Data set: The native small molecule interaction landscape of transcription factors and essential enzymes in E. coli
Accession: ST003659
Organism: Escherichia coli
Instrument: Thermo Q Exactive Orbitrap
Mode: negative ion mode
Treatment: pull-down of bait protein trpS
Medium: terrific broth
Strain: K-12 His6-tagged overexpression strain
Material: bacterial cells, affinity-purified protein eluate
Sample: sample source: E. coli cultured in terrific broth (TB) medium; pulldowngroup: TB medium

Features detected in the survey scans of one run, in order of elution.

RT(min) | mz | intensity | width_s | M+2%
2.96 | 242.212 | 1.4e4 | 22 | -
2.96 | 157.013 | 1.4e4 | 14 | -
2.96 | 226.181 | 1.1e4 | 15 | -
2.98 | 146.081 | 3.5e4 | 339 | -
2.98 | 134.045 | 1.2e4 | 21 | -
3.00 | 239.059 | 1.6e4 | 105 | -
3.00 | 161.063 | 1.1e4 | 31 | -
3.00 | 263.088 | 9.9e3 | 5 | -
3.03 | 144.029 | 1.0e4 | 9 | -
3.03 | 245.066 | 1.0e4 | 10 | -
3.05 | 300.018 | 1.7e4 | 23 | -
3.05 | 269.176 | 1.2e4 | 51 | -
3.05 | 145.040 | 1.1e4 | 23 | -
3.05 | 144.990 | 9.4e3 | 9 | -
3.07 | 125.899 | 2.9e4 | 26 | -
3.07 | 269.078 | 2.7e4 | 19 | -
3.07 | 116.024 | 1.1e4 | 15 | -
3.09 | 137.096 | 1.2e4 | 51 | -
3.11 | 113.034 | 3.4e4 | 347 | -
3.11 | 195.138 | 1.9e4 | 122 | -
3.11 | 209.118 | 1.7e4 | 90 | -
3.11 | 341.288 | 1.6e4 | 92 | -
3.13 | 141.029 | 1.7e4 | 95 | -
3.13 | 169.069 | 1.4e4 | 79 | -
3.13 | 154.013 | 1.3e4 | 22 | -
3.13 | 200.136 | 1.0e4 | 6 | -
3.15 | 207.102 | 1.5e4 | 65 | -
3.15 | 205.086 | 9.8e3 | 9 | -
3.15 | 283.228 | 9.7e3 | 12 | -
3.17 | 134.046 | 1.7e4 | 12 | -
3.17 | 257.239 | 1.6e4 | 129 | -
3.17 | 215.009 | 1.3e4 | 12 | -
3.20 | 233.190 | 1.3e4 | 77 | -
3.22 | 215.111 | 4.6e4 | 38 | -
3.22 | 226.108 | 1.6e4 | 40 | -
3.22 | 132.065 | 1.5e4 | 50 | -
3.22 | 249.097 | 1.3e4 | 9 | -
3.22 | 297.134 | 1.2e4 | 45 | -
3.24 | 240.124 | 1.7e4 | 22 | -
3.24 | 188.100 | 1.5e4 | 94 | -
